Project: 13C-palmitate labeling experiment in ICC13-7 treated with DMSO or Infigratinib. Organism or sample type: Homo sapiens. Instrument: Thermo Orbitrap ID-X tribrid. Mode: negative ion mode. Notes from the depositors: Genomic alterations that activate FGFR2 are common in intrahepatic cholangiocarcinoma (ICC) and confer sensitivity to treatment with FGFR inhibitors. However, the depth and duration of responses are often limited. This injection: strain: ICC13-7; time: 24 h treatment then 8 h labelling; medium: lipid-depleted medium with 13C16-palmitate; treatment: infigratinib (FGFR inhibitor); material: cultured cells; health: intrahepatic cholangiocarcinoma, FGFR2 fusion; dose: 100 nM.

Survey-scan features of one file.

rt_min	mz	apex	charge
6.87	239.087	9.4e5	1
6.87	475.190	4.8e5	1
6.87	456.202	2.8e5	1
6.87	237.088	1.8e5	-
6.87	449.163	1.7e5	1
6.87	238.091	1.3e5	-
6.87	238.089	1.3e5	-
6.87	299.092	1.3e5	-
6.87	259.073	1.3e5	-
6.87	273.134	8.2e4	-
6.89	175.043	1.1e6	-
6.89	189.058	1.4e5	-
6.91	116.929	1.0e6	-
6.91	88.040	3.4e5	-
6.91	152.002	3.1e5	-
6.91	185.082	1.4e5	1
6.91	114.936	1.3e5	-
6.91	122.976	1.2e5	-
6.91	218.100	9.0e4	-
6.91	567.231	8.4e4	-
6.93	157.051	2.0e5	-
6.93	180.842	1.0e5	-
6.95	112.052	1.2e6	-
6.95	91.040	5.6e5	-
6.95	298.030	1.3e5	-
6.95	300.028	1.2e5	-
6.95	140.919	1.2e5	-
6.95	178.844	1.1e5	-
6.97	124.991	3.0e5	-
6.97	152.002	3.0e5	-
6.97	189.058	1.8e5	1
6.97	187.042	1.4e5	-
6.97	181.051	1.4e5	-
6.97	177.040	1.3e5	-
6.99	112.052	1.2e6	-
6.99	383.155	2.2e5	-
6.99	176.043	1.7e5	1
7.03	116.929	1.0e6	-
7.03	599.251	4.1e5	-
7.03	181.051	1.3e5	-
7.03	330.136	1.2e5	-
7.03	611.251	1.1e5	-
7.03	122.976	9.4e4	-
7.04	175.043	1.4e6	1
7.04	112.052	1.3e6	1
7.04	186.046	9.5e4	-
7.07	219.107	1.2e6	1
7.07	299.122	6.7e5	1
7.07	91.040	4.4e5	-
7.07	187.042	4.2e5	-
7.07	193.054	2.5e5	-
7.07	130.051	1.7e5	-
7.07	189.058	1.6e5	-
7.07	227.090	1.2e5	-
7.08	112.052	4.5e5	1
7.08	116.928	3.7e5	-
7.08	103.040	1.9e5	-
7.11	329.133	1.2e6	-
7.11	157.051	2.3e5	-
7.12	175.043	1.5e6	1
7.12	124.991	3.8e5	-
7.15	116.929	9.8e5	-
7.15	128.035	3.5e5	-
7.15	437.214	2.4e5	1
7.15	189.058	1.4e5	-
7.15	181.051	1.4e5	-
7.15	220.108	9.7e4	-
7.16	112.052	3.9e5	-
7.16	152.002	2.8e5	-
7.16	176.043	2.1e5	-
7.16	186.046	1.3e5	1
7.16	185.082	1.1e5	-
7.19	116.929	1.0e6	-
7.19	91.040	2.0e5	-
7.19	96.977	1.0e5	-
7.19	114.936	1.0e5	-
7.20	175.043	1.4e6	1
7.23	186.046	1.7e5	1
7.23	181.051	1.1e5	-
7.23	185.082	9.9e4	-
7.26	76.970	1.5e6	-
7.26	187.042	8.1e5	1
7.26	176.043	1.9e5	-
7.26	316.121	1.1e5	-
7.28	187.042	5.8e5	1
7.28	124.991	5.3e5	-
7.28	152.002	2.9e5	-
7.28	157.051	1.5e5	-
7.30	187.042	9.4e5	1
7.30	103.015	4.0e5	1
7.30	401.165	2.4e5	1
7.30	371.154	2.0e5	-
7.30	485.197	8.7e4	-
7.32	175.043	1.3e6	1
7.32	186.046	2.4e5	1
7.32	103.015	1.1e5	1
7.32	157.077	9.2e4	-
7.34	187.042	1.3e6	-
7.34	413.165	1.9e5	1
7.34	114.936	8.1e4	-
7.36	157.077	3.4e5	1
7.36	124.991	2.6e5	-
7.36	176.046	8.3e4	-
7.38	134.895	1.9e5	-
7.38	176.043	1.7e5	-
7.38	218.106	1.3e5	-
7.38	309.113	1.3e5	-
7.40	175.043	1.3e6	1
7.40	103.015	1.9e5	-
7.42	116.929	9.9e5	-
7.42	103.015	9.2e5	-
7.42	587.251	6.3e5	1
7.42	152.002	3.2e5	-
7.42	103.040	1.2e5	-
7.42	122.976	8.2e4	-
7.43	124.991	6.4e5	-
7.43	157.077	4.5e5	1
7.43	116.929	4.0e5	-
7.43	186.046	4.0e5	1
7.43	128.035	3.7e5	-
7.43	134.895	1.4e5	-
7.43	135.031	8.3e4	-
7.46	116.929	9.4e5	-
7.46	90.028	9.1e5	-
7.46	333.091	6.8e5	1
7.46	290.105	2.6e5	1
7.46	157.051	1.9e5	-
7.46	87.009	9.3e4	-
7.47	124.991	2.7e5	-
7.47	128.035	2.2e5	1
7.47	157.077	2.0e5	1
7.47	103.015	1.6e5	-
7.50	116.929	9.1e5	-
7.50	228.127	4.0e5	1
7.50	186.046	3.5e5	1
7.50	351.102	1.4e5	1
7.50	117.929	8.9e4	-
7.50	291.097	8.7e4	-
7.51	175.043	1.3e6	1
7.51	187.042	9.1e5	1
7.51	128.035	2.3e5	1
7.54	186.046	5.2e5	1
7.54	215.090	4.7e5	1
7.54	176.047	2.3e5	1
7.54	193.054	2.1e5	-
7.54	307.112	2.1e5	1
7.54	103.040	1.1e5	1
7.54	467.187	9.9e4	-
7.55	124.991	5.8e5	-
7.55	128.035	4.1e5	-
7.55	157.077	3.6e5	-
7.55	116.928	3.5e5	-
7.55	135.031	2.6e5	1
7.55	176.043	1.7e5	-
7.55	160.062	1.5e5	-
7.58	143.057	3.6e5	-
7.58	287.122	1.7e5	1
7.58	114.936	8.7e4	-
7.59	175.043	1.4e6	1
7.62	152.002	2.4e5	-
7.63	116.929	8.1e5	-
7.63	186.046	3.8e5	1
7.66	128.035	3.9e5	-
7.66	135.031	1.8e5	-
7.67	175.043	1.4e6	1
7.67	124.991	2.7e5	-
7.67	128.035	2.5e5	-
7.69	160.062	1.7e5	1
7.69	157.077	1.2e5	-
7.71	116.929	3.0e5	-
7.71	157.051	1.1e5	-
7.73	455.187	1.0e6	1
7.73	527.219	4.8e5	1
7.73	128.035	3.6e5	-
7.73	152.002	2.4e5	-
7.75	186.046	4.2e5	1
7.75	193.072	8.7e4	1
7.77	124.991	6.5e5	-
7.77	133.051	8.3e4	-
7.79	175.043	1.4e6	1
7.79	187.042	8.1e5	-
7.79	164.072	3.3e5	1
7.79	160.062	1.4e5	-
7.81	164.072	8.5e5	1
7.81	116.929	6.8e5	-
7.81	193.072	1.0e5	1
7.83	164.072	5.6e5	1
7.83	174.099	1.1e5	-
7.85	176.043	1.8e5	-
7.85	152.002	1.7e5	-
7.85	539.219	1.1e5	-
7.85	473.197	8.8e4	1
7.85	114.936	8.0e4	-
7.87	160.062	1.4e5	-
7.89	174.099	4.9e5	-
7.91	175.043	7.9e5	1
7.91	187.042	2.5e5	-
7.91	124.991	1.9e5	1
7.91	116.929	1.8e5	-
7.91	128.035	1.4e5	-
